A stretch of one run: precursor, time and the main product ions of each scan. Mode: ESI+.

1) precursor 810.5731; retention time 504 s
{184.0750;1.000, 417.2502;0.213, 361.1922;0.132, 207.9994;0.123, 340.3935;0.122, 473.3162;0.103, 664.4044;0.099, 146.9866;0.068, 201.0381;0.064, 185.0768;0.061, 810.5719;0.051, 418.2563;0.045, 665.4044;0.045, 203.0522;0.039, 362.1942;0.039, 222.0890;0.035, 417.3691;0.034, 432.3363;0.034, 413.2662;0.033, 727.5119;0.033, 341.3982;0.033, 415.2787;0.028}

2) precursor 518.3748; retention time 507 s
{361.1916;1.000, 417.2547;0.319, 305.1295;0.260, 362.1951;0.214, 473.3172;0.082, 249.0667;0.080, 306.1338;0.066, 418.2565;0.065, 474.3131;0.044, 363.1992;0.027}

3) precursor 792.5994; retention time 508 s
{498.3778;1.000, 774.5903;0.832, 758.5933;0.800, 236.1497;0.600, 512.3578;0.538, 184.0746;0.536, 775.5933;0.487, 759.5984;0.341, 499.3819;0.294, 480.3674;0.213, 496.3589;0.174, 776.6019;0.139, 513.3621;0.138, 494.3470;0.137, 704.5107;0.134, 604.5351;0.119, 552.3935;0.116, 663.5093;0.103, 144.1047;0.100, 760.5980;0.099, 792.5967;0.097, 756.5760;0.097}

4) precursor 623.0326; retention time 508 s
{623.0322;1.000, 540.0058;0.989, 477.9916;0.370, 558.0164;0.341, 475.9944;0.216, 393.9692;0.182, 455.9883;0.177, 415.9710;0.149, 413.9766;0.128, 541.0105;0.114, 331.9526;0.095, 620.7068;0.076, 351.9600;0.072, 457.9829;0.061, 289.9423;0.061, 287.9485;0.051, 395.9664;0.042, 353.9556;0.040, 290.9265;0.039}

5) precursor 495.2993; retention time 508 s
{495.2973;1.000, 268.3008;0.144, 338.3711;0.062, 455.3531;0.060, 455.3279;0.053, 175.1162;0.051, 339.3845;0.050, 296.3385;0.050, 245.1134;0.045, 109.1034;0.044, 284.3206;0.042, 183.0087;0.041, 192.1281;0.041, 318.7657;0.040, 162.1336;0.039, 149.0967;0.038, 170.1536;0.038, 270.1642;0.037, 336.1984;0.037, 337.2688;0.037, 102.0955;0.036, 279.1292;0.036}

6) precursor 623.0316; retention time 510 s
{540.0060;1.000, 623.0327;0.829, 477.9888;0.343, 558.0178;0.291, 393.9695;0.253, 475.9926;0.229, 455.9861;0.186, 413.9754;0.152, 415.9721;0.125, 541.0082;0.106, 331.9531;0.096, 351.9587;0.075, 620.7064;0.071, 353.9562;0.053, 395.9651;0.052, 289.9430;0.051, 478.9896;0.050, 457.9817;0.046, 329.9570;0.042, 559.0213;0.042, 309.9498;0.042, 291.9407;0.040}

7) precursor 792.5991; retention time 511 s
{498.3774;1.000, 774.5885;0.781, 758.5927;0.721, 236.1495;0.674, 184.0741;0.666, 664.4785;0.644, 775.5929;0.456, 512.3558;0.442, 759.6008;0.331, 499.3816;0.290, 496.3611;0.236, 665.4908;0.199, 480.3681;0.183, 402.2479;0.179, 604.5377;0.169, 605.5467;0.164, 513.3558;0.150, 274.2511;0.137, 144.1050;0.125, 494.3455;0.124, 603.5286;0.117, 792.5991;0.116}

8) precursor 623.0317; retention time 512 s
{623.0325;1.000, 540.0060;0.985, 477.9885;0.403, 558.0181;0.318, 475.9932;0.198, 393.9710;0.190, 455.9864;0.189, 413.9742;0.138, 415.9738;0.118, 541.0090;0.117, 331.9543;0.103, 620.7061;0.081, 351.9619;0.081, 457.9813;0.068, 289.9408;0.068, 478.9877;0.051, 353.9558;0.047, 269.9371;0.045, 329.9586;0.044, 125.9959;0.041}

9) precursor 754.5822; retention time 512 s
{184.0746;1.000, 460.3581;0.388, 275.2386;0.292, 274.2533;0.264, 720.5728;0.251, 236.1493;0.208, 576.5091;0.185, 613.5546;0.172, 575.5007;0.157, 736.5769;0.154, 577.5128;0.144, 257.2286;0.129, 721.5857;0.112, 737.5750;0.105, 292.2713;0.104, 574.5223;0.097, 442.3490;0.086, 145.1050;0.082, 461.3647;0.079, 512.3602;0.075, 121.1046;0.068, 666.4878;0.067}

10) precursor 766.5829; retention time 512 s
{474.3773;1.000, 236.1503;0.611, 748.5700;0.609, 732.5766;0.512, 184.0757;0.367, 475.3804;0.270, 749.5785;0.265, 733.5822;0.254, 510.3420;0.250, 456.3675;0.176, 164.0125;0.145, 528.3880;0.095, 492.3332;0.090, 750.5807;0.078, 144.1051;0.078, 457.3729;0.076, 730.5612;0.075, 766.5782;0.072, 260.1523;0.072, 720.5421;0.072, 639.5048;0.070, 494.3446;0.067}

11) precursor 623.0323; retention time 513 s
{540.0055;1.000, 623.0317;0.950, 477.9882;0.406, 558.0163;0.340, 475.9913;0.242, 393.9702;0.225, 455.9863;0.212, 413.9765;0.160, 541.0080;0.148, 415.9700;0.123, 331.9524;0.112, 620.7083;0.092, 351.9595;0.085, 289.9430;0.075, 457.9832;0.060, 287.9471;0.052, 353.9556;0.049, 290.9271;0.046, 329.9587;0.046, 269.9365;0.045, 352.9440;0.042, 373.9652;0.039}

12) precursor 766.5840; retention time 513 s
{474.3786;1.000, 236.1500;0.621, 748.5726;0.593, 732.5776;0.522, 184.0747;0.355, 475.3830;0.311, 749.5785;0.266, 733.5795;0.259, 510.3435;0.214, 456.3653;0.196, 144.1047;0.109, 492.3349;0.105, 766.5784;0.101, 528.3883;0.097, 164.0105;0.090, 750.5798;0.089, 734.5822;0.084, 730.5609;0.082, 639.5038;0.082, 237.1528;0.077, 680.5126;0.076, 162.1146;0.060}

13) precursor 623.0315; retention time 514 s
{540.0054;1.000, 623.0313;0.970, 477.9873;0.407, 558.0167;0.366, 475.9930;0.248, 393.9686;0.236, 455.9851;0.193, 415.9685;0.174, 541.0076;0.139, 413.9767;0.129, 331.9524;0.120, 620.7050;0.088, 351.9581;0.082, 289.9440;0.065, 457.9822;0.064, 269.9374;0.060, 478.9850;0.052, 395.9681;0.051, 290.9282;0.050, 287.9486;0.049, 309.9526;0.048, 333.9501;0.047}

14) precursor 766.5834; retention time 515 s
{474.3784;1.000, 748.5726;0.634, 236.1501;0.547, 184.0747;0.487, 732.5776;0.433, 749.5729;0.292, 733.5817;0.279, 475.3789;0.268, 510.3429;0.244, 456.3651;0.216, 492.3301;0.133, 720.5410;0.114, 680.5089;0.109, 528.3884;0.106, 730.5651;0.099, 750.5795;0.098, 144.1055;0.091, 164.0112;0.088, 766.5875;0.087, 237.1523;0.083, 640.4771;0.070, 162.1146;0.069}

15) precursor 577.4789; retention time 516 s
{577.4786;1.000, 493.4145;0.089, 326.3755;0.081, 270.3141;0.063, 324.3628;0.062, 296.3297;0.059, 268.2997;0.054, 267.2614;0.043, 575.4035;0.042, 494.4339;0.037, 562.6589;0.032, 277.2144;0.030, 295.3003;0.030, 562.6039;0.029, 163.1467;0.029, 574.4507;0.028, 148.0760;0.028, 235.1586;0.027, 266.2799;0.026, 340.3887;0.026, 135.1274;0.025, 574.5925;0.025}

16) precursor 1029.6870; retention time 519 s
{1029.6899;1.000, 941.5970;0.782, 942.5992;0.521, 629.3647;0.344, 781.4908;0.298, 445.2555;0.258, 853.5134;0.245, 943.6116;0.237, 669.4020;0.211, 757.4895;0.197, 795.5025;0.192, 335.2201;0.189, 755.4777;0.184, 643.3793;0.183, 557.3466;0.178, 739.4680;0.168, 613.3704;0.160, 699.4744;0.158, 782.4847;0.157, 683.4352;0.152, 405.2195;0.144, 572.3575;0.140}

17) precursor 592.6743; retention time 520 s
{592.6735;1.000, 590.6597;0.038, 340.3940;0.014, 284.3318;0.013}

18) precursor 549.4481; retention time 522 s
{549.4467;1.000, 296.3293;0.064, 267.2690;0.060, 391.2032;0.041, 363.1732;0.030, 448.2772;0.020, 447.2709;0.019, 282.2755;0.018, 251.0469;0.018, 297.3391;0.016, 534.5686;0.015, 307.1071;0.015, 335.1351;0.013, 298.3095;0.012, 268.2717;0.012, 284.3361;0.010, 356.3928;0.010, 547.4271;0.009, 145.0998;0.009, 294.3179;0.009, 97.1081;0.008, 268.9876;0.008}

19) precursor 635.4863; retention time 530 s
{547.3965;1.000, 395.2761;0.475, 213.0728;0.436, 548.3998;0.379, 635.4839;0.255, 617.4758;0.249, 409.2893;0.209, 506.3939;0.173, 323.2583;0.168, 495.3633;0.105, 618.4762;0.100, 396.2821;0.093, 451.3377;0.089, 465.3655;0.077, 505.3893;0.072, 519.4056;0.069, 339.2085;0.065, 184.0690;0.065, 549.3994;0.064, 410.2941;0.060, 169.0484;0.059, 279.2340;0.058}

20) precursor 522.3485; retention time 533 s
{270.3200;1.000, 296.3321;0.962, 328.3571;0.607, 268.2997;0.600, 520.5778;0.593, 356.3877;0.441, 520.5317;0.393, 267.1507;0.390, 267.2726;0.324, 256.3056;0.314, 205.1659;0.303, 111.1222;0.297, 363.1752;0.297, 520.4018;0.297, 163.1195;0.276, 182.1233;0.262, 329.3509;0.255, 203.1774;0.252, 175.1137;0.245, 237.2252;0.245, 237.1039;0.241, 277.2197;0.238}

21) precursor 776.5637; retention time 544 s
{184.0749;1.000, 776.5667;0.952, 433.3034;0.232, 617.4092;0.152, 185.0811;0.115, 123.1210;0.057, 295.2183;0.055, 335.2190;0.053, 524.3196;0.053, 618.4149;0.053, 774.5851;0.053, 186.0799;0.052, 110.0751;0.051, 759.5986;0.050, 120.9700;0.044, 147.1220;0.043, 299.0690;0.042, 293.2082;0.042, 434.3113;0.042, 109.1055;0.041, 185.0431;0.039, 774.8737;0.039}

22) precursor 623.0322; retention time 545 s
{540.0045;1.000, 623.0300;0.916, 477.9884;0.376, 558.0156;0.331, 393.9691;0.233, 475.9907;0.226, 455.9861;0.175, 541.0068;0.132, 415.9692;0.130, 413.9770;0.128, 331.9530;0.116, 620.7072;0.103, 289.9450;0.084, 351.9555;0.060, 478.9914;0.056, 395.9662;0.044, 559.0162;0.044, 457.9818;0.043, 287.9455;0.040, 329.9569;0.039, 353.9543;0.039, 269.9351;0.038}

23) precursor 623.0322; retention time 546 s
{540.0058;1.000, 623.0317;0.901, 477.9891;0.385, 558.0165;0.341, 475.9921;0.242, 393.9718;0.229, 455.9883;0.210, 620.7042;0.165, 415.9702;0.158, 413.9778;0.140, 331.9538;0.101, 541.0067;0.101, 351.9596;0.084, 289.9419;0.064, 391.9724;0.056, 478.9832;0.050, 269.9402;0.050, 457.9837;0.048, 287.9474;0.047, 353.9519;0.045, 373.9607;0.044, 290.9280;0.044}

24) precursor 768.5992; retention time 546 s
{184.0745;1.000, 474.3776;0.961, 750.5865;0.642, 734.5963;0.624, 236.1507;0.542, 751.5886;0.331, 475.3809;0.290, 735.5991;0.226, 512.3568;0.216, 680.5020;0.210, 456.3643;0.158, 752.5975;0.111, 732.5667;0.106, 627.5294;0.103, 494.3485;0.087, 768.6024;0.085, 681.5135;0.085, 765.5607;0.078, 639.5010;0.078, 496.3620;0.073, 237.1516;0.072, 513.3600;0.069}

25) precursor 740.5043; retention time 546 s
{262.2538;1.000, 647.4194;0.817, 591.3600;0.609, 535.2919;0.416, 639.3833;0.336, 695.4417;0.288, 184.0759;0.269, 648.4260;0.254, 696.4509;0.242, 601.5240;0.237, 592.3587;0.230, 536.3031;0.213, 527.2531;0.206, 583.3226;0.204, 603.5411;0.194, 640.3871;0.178, 250.2567;0.177, 544.5096;0.155, 263.2559;0.145, 565.3093;0.141, 584.3134;0.140, 602.5193;0.133}

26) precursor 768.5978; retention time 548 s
{474.3779;1.000, 750.5860;0.630, 734.5948;0.503, 236.1509;0.476, 184.0753;0.309, 475.3801;0.286, 751.5937;0.275, 735.5974;0.256, 512.3565;0.212, 680.5120;0.195, 456.3663;0.173, 732.5735;0.126, 639.5083;0.105, 736.5942;0.104, 144.1038;0.092, 494.3458;0.092, 681.5145;0.085, 513.3588;0.073, 496.3617;0.067, 528.3890;0.067, 476.3824;0.066, 752.5952;0.065}

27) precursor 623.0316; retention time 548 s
{623.0325;1.000, 540.0062;0.913, 477.9887;0.394, 558.0153;0.309, 620.7065;0.210, 393.9684;0.206, 455.9865;0.181, 475.9939;0.167, 415.9724;0.141, 331.9543;0.134, 413.9751;0.125, 541.0071;0.114, 351.9604;0.086, 289.9414;0.072, 457.9841;0.064, 287.9456;0.060, 353.9546;0.054, 478.9916;0.052, 373.9620;0.045, 309.9483;0.036, 559.0154;0.035}

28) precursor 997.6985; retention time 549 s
{909.6118;1.000, 781.4892;0.685, 997.6958;0.597, 335.2195;0.526, 821.5162;0.455, 910.6118;0.427, 445.2529;0.375, 782.4933;0.364, 181.0511;0.328, 739.4816;0.307, 433.2520;0.306, 627.3833;0.306, 763.4715;0.305, 669.4061;0.290, 317.2085;0.272, 757.4973;0.267, 681.3909;0.262, 587.3647;0.258, 493.2810;0.253, 613.3726;0.252, 600.3943;0.248, 693.3884;0.248}

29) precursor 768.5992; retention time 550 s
{474.3780;1.000, 236.1504;0.566, 734.5931;0.510, 750.5885;0.491, 735.5953;0.277, 751.5912;0.265, 475.3815;0.252, 512.3585;0.183, 456.3666;0.169, 184.0749;0.155, 680.5106;0.140, 494.3440;0.087, 752.5925;0.086, 639.5004;0.081, 732.5745;0.077, 237.1523;0.076, 528.3879;0.073, 496.3647;0.073, 681.5167;0.073, 736.6021;0.070, 144.1057;0.066, 733.5860;0.054}

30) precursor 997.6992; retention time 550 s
{781.4902;1.000, 669.3969;0.864, 997.6989;0.770, 909.6122;0.758, 757.4858;0.663, 629.3678;0.630, 782.4907;0.537, 739.4827;0.507, 445.2544;0.490, 335.2199;0.482, 869.5762;0.477, 557.3451;0.440, 763.4794;0.433, 851.5699;0.423, 910.6190;0.408, 685.4659;0.398, 699.4437;0.393, 670.4005;0.376, 645.4027;0.310, 758.4932;0.310, 405.2201;0.291, 651.3850;0.272}

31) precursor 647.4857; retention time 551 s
{519.3653;1.000, 520.3699;0.336, 559.3961;0.160, 207.0994;0.118, 313.2732;0.077, 263.1261;0.076, 407.2784;0.051, 647.4860;0.045, 408.2789;0.037, 518.3890;0.036, 521.3718;0.033, 264.1288;0.031, 560.4039;0.030, 335.1474;0.030, 198.0490;0.027, 317.2144;0.026, 335.2521;0.026, 209.1162;0.025, 263.1646;0.025, 211.0558;0.025, 629.4833;0.024, 507.3634;0.024}

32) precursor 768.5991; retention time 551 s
{474.3772;1.000, 734.5927;0.591, 236.1489;0.554, 750.5873;0.550, 735.5974;0.259, 475.3811;0.249, 751.5903;0.246, 512.3573;0.177, 680.5093;0.165, 456.3675;0.160, 184.0743;0.123, 496.3621;0.106, 736.5977;0.087, 528.3888;0.082, 494.3463;0.079, 144.1044;0.077, 732.5737;0.076, 752.5922;0.073, 639.5020;0.069, 681.5102;0.066, 237.1521;0.064, 476.3853;0.053}

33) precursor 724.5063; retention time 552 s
{605.3735;1.000, 661.4427;0.956, 337.2711;0.890, 679.4565;0.785, 549.3171;0.783, 511.2573;0.735, 567.3224;0.705, 623.3882;0.642, 662.4391;0.560, 339.2861;0.511, 206.1922;0.489, 493.2481;0.464, 606.3801;0.464, 551.3192;0.441, 624.3885;0.429, 680.4464;0.395, 495.2668;0.364, 568.3281;0.361, 234.2243;0.295, 550.3232;0.279, 552.3355;0.212, 194.1037;0.203}

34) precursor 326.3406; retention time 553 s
{326.3385;1.000, 308.3332;0.159, 310.3049;0.058, 283.0998;0.054, 126.0291;0.046, 295.3401;0.042, 250.0671;0.041, 147.1221;0.040, 163.1091;0.040, 309.3467;0.040}

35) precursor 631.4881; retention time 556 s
{631.4951;1.000, 629.4743;0.269, 319.2251;0.198, 317.2093;0.162, 375.2478;0.161, 320.2319;0.154, 131.0918;0.080, 326.3827;0.075, 629.5590;0.072, 261.0901;0.060, 313.2790;0.060, 226.1740;0.058, 376.2716;0.053, 109.1076;0.052, 163.0763;0.052, 373.1968;0.052, 312.3301;0.051, 298.2785;0.050, 175.1217;0.046, 133.0984;0.045, 376.2290;0.045, 282.2710;0.044}

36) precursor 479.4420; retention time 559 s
{479.4430;1.000, 256.3015;0.071, 284.3312;0.060, 173.1359;0.044, 257.2992;0.033, 159.0784;0.028, 228.1446;0.026, 465.3771;0.025, 338.3686;0.024, 139.1162;0.024, 215.1691;0.024, 147.1172;0.024, 158.1536;0.024, 107.0840;0.023, 122.1119;0.023, 420.4092;0.023, 155.1113;0.023, 232.1344;0.022, 149.1158;0.022, 125.0997;0.021, 477.2345;0.021, 138.1395;0.021}

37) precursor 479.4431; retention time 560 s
{479.4408;1.000, 256.3026;0.096, 284.3337;0.048, 228.2659;0.042, 123.1190;0.035, 324.3656;0.033, 339.2352;0.031, 254.2848;0.029, 309.1548;0.028, 149.1347;0.027, 200.1055;0.027, 151.0789;0.027, 327.3587;0.025, 391.2055;0.025, 295.1589;0.024, 338.3789;0.024, 477.4038;0.023, 340.3897;0.022, 312.3659;0.022, 210.2157;0.022, 147.1235;0.021, 352.4060;0.021}

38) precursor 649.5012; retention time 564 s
{519.3655;1.000, 211.0583;0.587, 198.0526;0.453, 407.2740;0.439, 223.1318;0.399, 139.0401;0.391, 520.3702;0.374, 591.3533;0.289, 649.5063;0.286, 394.2662;0.212, 279.2245;0.183, 335.2553;0.168, 337.2328;0.167, 408.2777;0.167, 631.5018;0.167, 647.4443;0.160, 313.2686;0.156, 647.7241;0.145, 632.4954;0.141, 535.2878;0.134, 337.1983;0.125, 435.3128;0.121}

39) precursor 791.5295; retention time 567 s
{791.5303;1.000, 535.2891;0.187, 511.2846;0.123, 184.0755;0.052, 536.2861;0.051, 615.4918;0.051, 615.4241;0.041, 478.3509;0.030, 512.2908;0.030, 702.4975;0.028, 199.0235;0.025, 703.4983;0.023, 263.2506;0.021, 537.2900;0.021, 575.4078;0.020, 776.6128;0.019, 354.1551;0.018, 616.4139;0.018, 493.3923;0.017, 662.4568;0.017, 393.3010;0.017, 282.1325;0.016}

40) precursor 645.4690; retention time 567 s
{519.3649;1.000, 642.5372;0.674, 333.2013;0.448, 643.5384;0.372, 645.4716;0.335, 313.2740;0.243, 389.2263;0.235, 641.5362;0.175, 559.3918;0.152, 407.2802;0.145, 207.1036;0.136, 263.1284;0.126, 334.2030;0.115, 139.0390;0.086, 337.2754;0.080, 520.3622;0.075, 109.1070;0.064, 335.2550;0.063, 314.2870;0.058, 507.3647;0.057, 335.1421;0.056, 315.1909;0.054}

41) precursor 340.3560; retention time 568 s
{340.3556;1.000, 322.3458;0.141, 323.3481;0.025, 98.1015;0.020, 95.0912;0.014, 294.3151;0.011, 140.1445;0.009, 111.1223;0.008, 97.1038;0.007, 324.3582;0.006}

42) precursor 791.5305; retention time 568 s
{791.5316;1.000, 184.0735;0.377, 535.2880;0.234, 511.2869;0.151, 703.5085;0.147, 354.1533;0.146, 478.3422;0.125, 182.0795;0.117, 685.4994;0.111, 536.2921;0.109, 615.4371;0.105, 760.6052;0.102, 702.4838;0.100, 576.3995;0.098, 341.1427;0.097, 662.4611;0.096, 282.1364;0.094, 164.0083;0.087, 615.5012;0.076, 704.5148;0.071, 789.6331;0.068, 500.3914;0.067}

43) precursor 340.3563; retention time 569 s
{340.3557;1.000, 322.3460;0.162, 323.3516;0.040, 98.1034;0.020, 97.1074;0.012, 324.3531;0.012, 95.0886;0.011, 280.3057;0.011, 111.1226;0.011, 109.1080;0.009, 206.1498;0.008, 126.1300;0.007, 112.1252;0.007, 196.2086;0.006, 154.1662;0.006, 266.2918;0.006, 338.3652;0.006, 200.2008;0.006, 228.2392;0.006, 308.3306;0.006, 210.2233;0.005}

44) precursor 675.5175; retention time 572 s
{587.4254;1.000, 588.4332;0.432, 211.0563;0.387, 435.3066;0.387, 546.4241;0.297, 335.2198;0.261, 675.5196;0.196, 198.0494;0.179, 657.5069;0.148, 139.0371;0.127, 317.2156;0.122, 247.1283;0.121, 391.2446;0.116, 209.1162;0.108, 436.3092;0.102, 153.0565;0.100, 341.3079;0.096, 535.3832;0.094, 631.3713;0.092, 373.2363;0.091, 491.3596;0.090, 363.2828;0.084}

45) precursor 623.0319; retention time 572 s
{540.0056;1.000, 623.0312;0.919, 558.0178;0.399, 620.7041;0.388, 477.9886;0.341, 393.9672;0.263, 475.9924;0.181, 455.9874;0.180, 413.9769;0.174, 415.9673;0.147, 331.9529;0.141, 457.9837;0.118, 541.0152;0.116, 351.9604;0.105, 289.9418;0.086, 478.9897;0.085, 495.2658;0.073, 309.9496;0.063, 300.2885;0.059, 414.9668;0.059, 274.9324;0.058, 282.2797;0.057}

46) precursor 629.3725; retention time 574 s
{629.3711;1.000, 491.4361;0.174, 492.4357;0.091, 313.2709;0.063, 463.4311;0.050, 153.1369;0.048, 223.0622;0.046, 135.0869;0.036, 321.2204;0.035, 238.1692;0.034, 123.0517;0.032, 626.5084;0.031, 175.1124;0.030, 219.1751;0.030, 279.1504;0.030, 379.2985;0.029, 168.1750;0.028, 627.3156;0.028}

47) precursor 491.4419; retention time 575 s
{491.4410;1.000, 489.4256;0.259, 336.8069;0.027, 168.1283;0.021, 139.1107;0.019, 318.7891;0.018, 354.8152;0.018, 149.1326;0.017, 270.3307;0.017, 449.2059;0.017, 473.4385;0.016, 261.0637;0.016, 284.2539;0.015, 293.1308;0.015, 324.8159;0.015, 163.1584;0.015, 174.8776;0.015, 186.2204;0.015, 237.1030;0.015, 138.1271;0.014, 447.2180;0.014, 457.3402;0.014}

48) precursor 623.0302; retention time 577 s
{540.0054;1.000, 623.0314;0.881, 477.9864;0.431, 620.7053;0.396, 475.9939;0.347, 393.9722;0.328, 558.0186;0.274, 413.9726;0.264, 455.9908;0.209, 415.9706;0.207, 331.9507;0.198, 541.0082;0.113, 351.9604;0.098, 478.9787;0.094, 269.9359;0.090, 289.9472;0.086, 282.2770;0.086, 300.2838;0.077, 353.9574;0.073, 373.9698;0.068, 457.9837;0.064, 290.9262;0.063}

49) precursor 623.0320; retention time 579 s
{540.0041;1.000, 623.0338;0.890, 620.7047;0.501, 558.0153;0.420, 393.9664;0.363, 477.9909;0.325, 475.9938;0.277, 455.9877;0.245, 413.9761;0.202, 415.9684;0.169, 541.0048;0.147, 331.9539;0.134, 457.9909;0.103, 351.9570;0.094, 289.9411;0.086, 300.3252;0.082, 300.2945;0.078, 353.9554;0.071, 125.9954;0.064, 247.9353;0.058, 248.9796;0.051, 267.9407;0.051}

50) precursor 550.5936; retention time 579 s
{550.5901;1.000, 296.3290;0.141, 195.1250;0.136, 267.2683;0.088, 300.3261;0.071, 284.3298;0.055, 548.6019;0.051, 297.3348;0.051, 493.9995;0.034, 228.2282;0.033, 215.1346;0.029, 133.0881;0.029, 298.3461;0.029, 268.2776;0.029, 534.6049;0.028, 385.2848;0.027, 282.3241;0.026, 298.3102;0.025, 408.4467;0.024, 534.5654;0.024, 95.0781;0.022, 107.0564;0.022}

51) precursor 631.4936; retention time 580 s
{474.3118;1.000, 530.3740;0.712, 586.4359;0.370, 475.3145;0.354, 531.3776;0.238, 418.2481;0.215, 587.4426;0.193, 476.3187;0.072, 419.2562;0.056, 631.4855;0.056, 532.3799;0.048, 362.1858;0.033, 588.4486;0.024}

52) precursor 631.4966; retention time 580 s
{474.3120;1.000, 530.3750;0.611, 586.4390;0.324, 475.3158;0.299, 418.2505;0.215, 531.3768;0.187, 587.4432;0.173, 419.2520;0.052, 476.3162;0.051, 532.3821;0.046, 362.1901;0.033, 588.4378;0.028}

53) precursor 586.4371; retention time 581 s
{474.3113;1.000, 418.2498;0.500, 530.3735;0.415, 475.3163;0.318, 362.1849;0.171, 531.3774;0.126, 586.4338;0.084, 419.2512;0.084, 306.1255;0.047, 476.3186;0.042, 363.1899;0.035, 286.1590;0.024, 324.2042;0.023, 420.2560;0.023, 342.2173;0.023, 583.4943;0.021}

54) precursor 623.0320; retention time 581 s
{540.0063;1.000, 623.0316;0.933, 620.7057;0.594, 477.9911;0.461, 558.0165;0.403, 393.9727;0.273, 476.0010;0.209, 455.9856;0.157, 415.9689;0.147, 413.9739;0.124, 289.9429;0.123, 353.9572;0.108, 541.0106;0.096, 457.9827;0.093, 331.9545;0.086, 559.0215;0.084, 351.9607;0.081, 300.2862;0.075, 478.9852;0.072, 620.6312;0.067, 287.9459;0.060, 476.9958;0.059}

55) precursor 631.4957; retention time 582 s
{474.3110;1.000, 530.3759;0.625, 586.4374;0.289, 418.2475;0.206, 531.3764;0.198, 587.4413;0.192, 475.3159;0.168, 476.3188;0.096, 419.2539;0.076, 362.1925;0.043, 629.5370;0.041, 319.2175;0.034, 628.5365;0.034, 398.1868;0.028, 375.2477;0.027, 327.2634;0.027, 532.3663;0.025, 137.1395;0.024, 295.3070;0.024, 283.1686;0.023, 121.1031;0.022, 473.4296;0.021}

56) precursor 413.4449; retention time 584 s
{368.3867;1.000, 394.4350;0.572, 369.3867;0.419, 411.4678;0.287, 410.4691;0.227, 395.4423;0.200, 285.3340;0.140, 284.3286;0.105, 295.3003;0.094, 354.4049;0.093, 95.0901;0.082, 344.3409;0.080, 356.3826;0.078, 327.3526;0.076, 254.2488;0.071, 256.2981;0.070, 288.2554;0.070, 191.1832;0.070, 115.1354;0.068, 114.1293;0.066, 352.3887;0.062, 149.1383;0.059}

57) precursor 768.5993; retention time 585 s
{474.3776;1.000, 640.4777;0.785, 750.5897;0.593, 734.5928;0.579, 236.1503;0.437, 475.3833;0.352, 751.5853;0.327, 184.0744;0.260, 641.4774;0.249, 735.5925;0.241, 512.3566;0.217, 456.3715;0.185, 496.3634;0.145, 402.2501;0.106, 768.5977;0.106, 642.4867;0.091, 752.5874;0.084, 237.1505;0.082, 162.1128;0.077, 736.6014;0.076, 513.3576;0.075, 164.0098;0.066}

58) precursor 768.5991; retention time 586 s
{474.3753;1.000, 640.4757;0.862, 236.1489;0.575, 750.5879;0.549, 734.5938;0.545, 641.4790;0.352, 751.5894;0.294, 475.3792;0.289, 735.5921;0.242, 512.3521;0.209, 184.0725;0.192, 456.3661;0.169, 768.5972;0.141, 402.2456;0.129, 496.3592;0.111, 736.5955;0.107, 144.1050;0.085, 752.5964;0.081, 494.3467;0.072, 476.3886;0.066, 457.3693;0.065, 642.4869;0.061}

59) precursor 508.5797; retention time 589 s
{508.5799;1.000, 256.2991;0.039, 284.3289;0.031, 356.3862;0.019, 506.5650;0.015, 272.2885;0.014, 338.3739;0.011, 341.2561;0.007}

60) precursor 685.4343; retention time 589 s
{685.4332;1.000, 497.2785;0.220, 629.3661;0.093, 498.2749;0.061, 630.3704;0.060, 499.2977;0.052, 683.6270;0.041, 441.2300;0.038, 136.1290;0.031, 424.2034;0.031, 683.4199;0.028, 345.2122;0.028, 423.2019;0.027, 191.1871;0.026, 251.1021;0.025, 191.1408;0.025, 417.3190;0.024, 154.9934;0.024, 251.1315;0.024, 632.3896;0.024, 181.0911;0.023, 671.4124;0.023}

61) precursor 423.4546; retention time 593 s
{338.3821;1.000, 352.3923;0.582, 308.3257;0.445, 393.3900;0.445, 353.3830;0.379, 370.3752;0.375, 408.4732;0.375, 256.2690;0.357, 142.1235;0.348, 280.1194;0.348, 228.2289;0.339, 135.0876;0.330, 100.0811;0.326, 123.0461;0.300, 172.2130;0.291, 282.3179;0.278, 356.3889;0.278, 166.0635;0.264, 227.2449;0.260, 407.3053;0.260, 421.2522;0.247, 102.0910;0.242}

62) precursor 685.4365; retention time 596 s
{685.4337;1.000, 629.3712;0.229, 630.3713;0.129, 423.2053;0.058, 631.3760;0.040, 573.3152;0.038, 459.2766;0.035, 235.0947;0.035, 184.0576;0.033, 620.5108;0.033, 135.1223;0.032, 173.1025;0.032, 574.3060;0.032, 683.5916;0.032, 398.3872;0.031, 383.1942;0.031, 122.0391;0.029, 361.2516;0.027, 236.1505;0.026, 249.0932;0.026, 362.2628;0.026, 577.4732;0.026}

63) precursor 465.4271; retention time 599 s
{465.4267;1.000, 212.2337;0.069, 296.3312;0.065, 248.1454;0.037, 356.3979;0.035, 277.1419;0.031, 450.4855;0.028, 267.2631;0.027, 198.2249;0.025, 419.1009;0.025, 338.3808;0.025, 284.3347;0.024, 340.3924;0.023, 263.2027;0.022, 417.4425;0.022, 207.0951;0.021, 156.1827;0.018, 174.0608;0.018}

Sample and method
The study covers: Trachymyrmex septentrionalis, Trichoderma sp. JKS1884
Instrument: maXis
Sample: time: day 4; material: fungus garden; treatment: Trichoderma sp. JKS1884; extract: dichloromethane:methanol 2:1
Dataset: Trachymyrmex septentrionalis fungus garden - time-course colonization with JKS1884
Keywords: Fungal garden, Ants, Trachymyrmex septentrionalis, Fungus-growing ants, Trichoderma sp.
